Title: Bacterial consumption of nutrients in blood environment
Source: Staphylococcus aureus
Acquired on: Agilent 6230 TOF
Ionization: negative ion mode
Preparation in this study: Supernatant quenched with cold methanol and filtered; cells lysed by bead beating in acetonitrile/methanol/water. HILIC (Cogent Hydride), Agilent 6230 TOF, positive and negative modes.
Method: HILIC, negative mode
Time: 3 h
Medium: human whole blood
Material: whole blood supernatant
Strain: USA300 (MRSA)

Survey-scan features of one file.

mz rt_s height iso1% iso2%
512.270 311 2.7e4 - -
359.043 311 2.6e4 - -
320.014 311 2.1e4 - -
266.004 311 1.7e4 - -
448.224 311 1.6e4 - -
190.069 311 1.6e4 - -
812.266 311 1.3e4 41 -
395.024 311 1.2e4 - -
206.002 311 9.9e3 - -
618.328 311 9.7e3 - -
130.955 311 9.0e3 - -
534.248 311 9.0e3 - -
375.032 311 8.7e3 - -
745.542 311 8.5e3 - -
220.959 311 7.2e3 - -
518.243 311 6.3e3 - -
244.022 312 3.0e4 - -
184.019 312 2.5e4 - -
485.259 312 2.2e4 - -
320.009 312 2.0e4 - -
544.055 312 1.4e4 - -
194.048 312 1.3e4 - -
626.057 312 1.3e4 - -
604.312 312 1.2e4 59 -
192.029 312 1.2e4 - -
298.155 312 1.2e4 - -
457.024 312 1.1e4 - -
500.091 312 1.1e4 - -
910.116 312 9.9e3 - -
366.046 312 9.9e3 - -
416.174 312 8.8e3 - -
903.608 312 7.6e3 - -
741.082 312 7.3e3 - -
201.982 312 7.2e3 - -
484.118 313 3.7e4 - -
444.204 313 2.8e4 - -
697.114 313 2.8e4 33 -
486.253 313 2.4e4 - -
522.071 313 2.0e4 - -
719.096 313 2.0e4 - -
435.040 313 1.7e4 - -
353.037 313 1.7e4 - -
417.072 313 1.4e4 - -
287.120 313 1.4e4 - -
713.090 313 1.3e4 - -
409.126 313 1.1e4 - -
207.012 313 1.1e4 - -
648.041 313 9.7e3 - -
572.277 313 9.4e3 - -
735.072 313 8.7e3 - -
480.200 313 8.3e3 - -
888.136 313 8.0e3 - -
122.969 314 3.2e4 - -
231.931 314 2.4e4 - -
473.234 314 2.3e4 - -
283.084 314 2.3e4 - -
219.961 314 1.5e4 - -
221.955 314 1.5e4 - -
557.290 314 1.4e4 - -
378.156 314 1.3e4 - -
369.069 314 9.4e3 - -
129.023 314 8.2e3 - -
478.203 314 6.5e3 - -
362.940 314 6.2e3 - -
488.230 315 3.7e4 38 -
341.120 315 3.5e4 - -
445.216 315 2.5e4 - -
421.183 315 2.3e4 - -
414.152 315 2.1e4 - -
266.089 315 1.7e4 - -
463.212 315 1.6e4 - -
384.138 315 1.3e4 - -
462.213 315 1.3e4 - -
310.099 315 1.3e4 - -
521.257 315 1.2e4 - -
397.128 315 1.2e4 - -
475.223 315 1.1e4 - -
389.161 315 9.1e3 - -
412.164 315 8.6e3 - -
300.076 315 7.7e3 - -
538.268 315 6.8e3 - -
360.989 315 6.4e3 - -
405.174 315 6.1e3 - -
539.235 316 3.1e4 36 -
314.101 316 3.0e4 - -
236.014 316 2.5e4 - -
234.074 316 2.3e4 - -
398.147 316 1.1e4 - -
377.147 316 1.1e4 - -
1038.003 316 9.7e3 - -
385.166 316 6.2e3 - -
494.217 316 6.1e3 - -
243.099 317 2.5e4 - -
428.167 317 1.8e4 - -
138.860 317 1.3e4 - -
379.164 317 1.2e4 - -
552.276 317 7.2e3 - -
278.123 318 3.3e4 - -
224.950 318 2.8e4 - -
176.087 318 1.7e4 - -
176.045 318 1.3e4 - -
137.030 318 1.3e4 - -
677.543 318 1.3e4 55 -
365.115 318 1.3e4 - -
210.883 318 1.1e4 - -
815.493 318 1.0e4 - -
517.248 318 9.8e3 - -
459.226 319 3.6e4 - -
130.086 319 3.6e4 - -
284.157 319 3.3e4 - -
206.959 319 2.8e4 - -
270.143 319 2.8e4 - -
249.962 319 2.7e4 - -
213.122 319 2.6e4 - -
363.114 319 2.2e4 - -
296.086 319 2.1e4 - -
160.954 319 1.8e4 - -
412.127 319 1.4e4 - -
154.977 319 1.4e4 - -
383.223 319 1.4e4 - -
202.968 319 1.4e4 - -
238.087 319 1.3e4 - -
66.000 319 1.3e4 - -
160.074 319 1.2e4 - -
170.947 319 1.0e4 - -
367.124 319 8.1e3 - -
561.390 319 7.5e3 - -
100.904 319 6.9e3 - -
581.525 320 3.0e4 38 -
134.045 320 2.8e4 - -
158.056 320 2.8e4 - -
330.128 320 2.6e4 - -
162.075 320 2.6e4 - -
403.262 320 2.5e4 35 -
295.124 320 2.4e4 - -
198.071 320 2.3e4 - -
88.039 320 1.8e4 - -
180.053 320 1.7e4 - -
399.153 320 1.6e4 - -
356.072 320 1.3e4 - -
242.095 320 1.1e4 - -
126.054 320 8.6e3 - -
515.388 320 8.2e3 - -
98.906 320 7.5e3 - -
609.556 320 6.6e3 - -
248.039 321 3.2e4 - -
252.141 321 2.6e4 - -
320.130 321 1.8e4 - -
250.127 321 1.7e4 - -
369.136 321 1.3e4 - -
177.064 321 1.3e4 - -
182.985 322 8.6e3 - -
90.124 322 6.2e3 - -
151.050 323 2.3e4 - -
442.894 324 1.0e4 - -
510.880 324 9.2e3 - -
374.905 324 6.6e3 - -
876.830 324 6.4e3 - -
578.868 325 1.4e4 - -
1035.800 325 8.1e3 - -
590.901 325 7.8e3 - -
623.418 325 6.7e3 - -
1065.918 326 1.5e4 - -
57.976 326 9.5e3 - -
521.912 327 1.8e4 - -
808.837 327 8.6e3 - -
84.009 327 7.9e3 - -
711.219 327 7.9e3 - -
657.389 328 9.9e3 - -
1017.815 328 7.0e3 - -
1099.807 329 6.6e3 - -
351.057 329 6.3e3 - -
454.926 330 6.2e3 - -
1065.808 331 7.8e3 - -
983.822 331 7.3e3 - -
726.878 332 7.4e3 - -
794.867 332 6.4e3 - -
589.900 333 1.9e4 - -
317.950 333 1.0e4 - -
111.862 333 7.8e3 - -
894.839 334 2.6e4 - -
962.826 335 2.4e4 - -
1098.802 335 2.0e4 - -
758.865 336 3.2e4 - -
725.375 336 1.0e4 - -
704.336 336 6.4e3 - -
690.877 337 3.3e4 - -
1030.814 337 2.1e4 - -
1064.807 339 3.7e4 25 -
622.890 339 2.7e4 - -
1065.919 339 1.5e4 - -
1085.803 340 7.1e3 - -
1166.789 341 1.9e4 - -
1065.310 342 9.2e3 101 -
753.860 342 6.7e3 - -
306.918 342 6.2e3 - -
1132.795 343 3.1e4 - -
1021.596 345 1.0e4 - -
1037.992 345 8.3e3 - -
1022.789 345 6.1e3 - -
453.925 346 1.3e4 - -
1133.802 346 8.6e3 - -
826.852 348 3.0e4 - -
812.278 349 1.1e4 - -
1084.224 349 8.1e3 - -
658.889 349 6.7e3 - -
632.319 349 6.1e3 - -
1152.207 350 8.6e3 47 -
212.963 351 7.5e3 - -
302.999 351 6.7e3 - -
554.903 351 6.6e3 - -
540.329 352 1.7e4 34 -
676.304 352 1.2e4 43 -
880.266 352 1.0e4 - -
1016.236 352 8.1e3 45 -
608.316 353 1.4e4 39 -
744.290 353 1.1e4 38 -
895.347 353 1.1e4 - -
948.252 353 9.6e3 37 -
126.987 354 6.3e3 - -
779.860 357 7.5e3 - -
1021.616 358 1.0e4 - -
725.380 358 1.0e4 - -
929.340 359 1.1e4 - -
1099.309 359 9.2e3 - -
340.234 359 6.1e3 - -
725.877 360 1.7e4 - -
861.353 360 1.2e4 105 -
963.335 360 1.0e4 - -
704.334 360 6.3e3 - -
759.372 361 1.1e4 - -
568.361 362 6.6e3 - -
691.383 363 1.0e4 - -
1133.824 363 8.7e3 - -
1167.297 363 8.3e3 - -
793.365 364 1.0e4 - -
1031.322 364 9.5e3 - -
929.865 365 1.0e4 - -
827.359 366 1.1e4 - -
997.328 366 9.9e3 99 -
182.038 366 8.1e3 - -
250.964 366 7.0e3 - -
250.022 367 8.3e3 - -
1065.317 368 9.6e3 - -
1133.300 369 8.4e3 - -
198.012 371 8.2e3 - -
212.965 372 9.5e3 - -
554.904 372 6.8e3 - -
564.331 373 7.8e3 - -
210.970 374 6.8e3 - -
632.319 374 6.4e3 - -
700.308 374 6.2e3 - -
145.973 375 6.3e3 - -
657.888 376 1.9e4 - -
812.280 376 1.3e4 34 -
339.231 377 2.1e4 - -
540.329 377 2.0e4 32 -
676.304 377 1.4e4 36 -
948.252 377 1.0e4 44 -
880.267 377 9.8e3 41 -
1021.629 378 9.3e3 - -
1016.240 378 9.1e3 43 -
608.316 379 1.6e4 - -
744.291 379 1.4e4 37 -
1084.226 379 9.0e3 40 -
1152.215 379 8.9e3 - -
861.852 381 1.1e4 - -
111.852 381 7.6e3 - -
126.987 381 7.4e3 - -
929.842 382 9.5e3 - -
1035.795 383 8.3e3 - -
847.847 383 7.4e3 - -
1133.801 383 7.2e3 - -
713.472 384 3.1e4 41 49
793.866 384 1.5e4 - -
1195.774 384 6.5e3 - -
855.833 385 8.6e3 - -
677.879 385 7.5e3 - -
740.492 386 9.9e3 54 -
813.853 386 6.8e3 - -
711.873 386 6.4e3 - -
719.859 387 8.1e3 55 -
949.828 387 6.6e3 - -
881.841 387 6.5e3 - -
940.630 388 9.7e3 68 -
685.868 388 7.7e3 - -
787.846 389 7.7e3 - -
895.847 389 6.4e3 - -
821.842 390 8.5e3 - -
1175.794 390 7.0e3 - -
1051.809 390 7.0e3 54 -
745.866 390 7.0e3 - -
182.985 390 6.7e3 - -
1153.792 390 6.4e3 60 -
915.835 391 8.4e3 - -
957.817 392 9.8e3 - -
753.855 392 9.2e3 - -
991.809 392 8.3e3 - -
1119.784 392 8.1e3 59 -
1066.918 392 7.9e3 - -
1127.786 392 7.7e3 - -
374.905 392 7.3e3 - -
1187.785 392 6.8e3 - -
385.938 393 1.5e4 - -
522.914 393 7.5e3 - -
1065.915 395 2.3e4 - -
1093.794 395 8.9e3 - -
726.877 395 7.5e3 - -
1059.797 396 7.5e3 - -
1161.788 397 8.7e3 - -
651.871 397 7.8e3 - -
306.918 397 7.6e3 - -
889.830 398 8.1e3 - -
1174.781 399 1.2e4 - -
1072.796 399 1.0e4 - -
1025.805 399 8.6e3 - -
923.821 399 8.3e3 - -
1038.803 400 1.3e4 - -
1140.784 400 9.9e3 38 -
698.869 401 2.4e4 - -
630.882 401 1.8e4 24 -
902.830 401 1.6e4 - -
834.843 402 2.0e4 - -
766.856 402 2.0e4 - -
970.818 402 1.4e4 - -
936.819 402 1.4e4 29 -
1004.807 402 1.3e4 34 -
136.983 402 6.9e3 - -
1021.649 403 9.0e3 - -
800.845 404 1.6e4 - -
1106.793 404 1.2e4 - -
664.870 405 1.6e4 - -
732.857 405 1.6e4 23 -
945.818 405 6.9e3 - -
1101.777 405 6.9e3 56 52
596.880 405 6.4e3 - -
868.832 406 1.3e4 - -
1080.783 408 1.4e4 - -
1148.772 408 1.2e4 45 -
218.943 408 9.6e3 - -
1190.753 409 7.2e3 - -
1012.795 410 1.7e4 - -
1114.775 410 8.1e3 - -
1122.767 410 7.9e3 - -
876.820 411 2.8e4 - -
842.821 411 1.2e4 33 -
910.811 411 1.1e4 41 -
986.789 411 9.7e3 - -
741.855 411 9.3e3 - -
1182.763 411 8.1e3 - -
693.853 411 6.4e3 - -
1081.792 411 6.4e3 62 -
944.807 412 2.0e4 - -
1021.625 412 9.6e3 - -
978.801 412 9.2e3 48 -
1046.788 413 9.0e3 - -
809.846 414 8.6e3 - -
877.832 414 7.3e3 - -
782.829 415 1.4e4 - -
774.837 415 1.3e4 - -
706.849 415 1.1e4 - -
918.804 415 1.0e4 - -
1054.778 415 8.3e3 59 -
825.815 415 7.1e3 - -
740.489 416 7.9e3 63 -
1088.768 416 6.9e3 - -
198.017 417 8.2e3 - -
1020.779 417 7.2e3 - -
713.471 418 2.7e4 49 50
605.877 420 9.0e3 - -
303.001 420 7.5e3 - -
1021.611 422 1.1e4 - -
741.866 422 9.0e3 - -
877.847 422 6.4e3 - -
809.864 423 7.3e3 65 -
250.024 423 6.5e3 - -
182.040 424 6.6e3 - -
1164.743 425 8.4e3 - -
825.825 425 7.1e3 80 -
198.013 426 7.4e3 - -
757.834 426 7.2e3 - -
218.944 427 1.5e4 - -
1021.637 427 1.1e4 - -
816.815 428 8.9e3 - -
301.063 428 8.3e3 - -
674.859 428 7.7e3 - -
742.852 428 6.7e3 - -
758.847 429 6.7e3 - -
402.909 430 6.6e3 - -
646.854 431 1.3e4 - -
537.889 431 9.0e3 - -
622.865 431 7.1e3 - -
1156.759 431 6.5e3 - -
638.863 432 1.2e4 - -
960.781 433 1.6e4 - -
538.884 433 7.6e3 - -
1062.757 433 7.5e3 64 -
952.790 433 6.8e3 - -
1130.737 433 6.4e3 - -
714.842 434 1.5e4 36 -
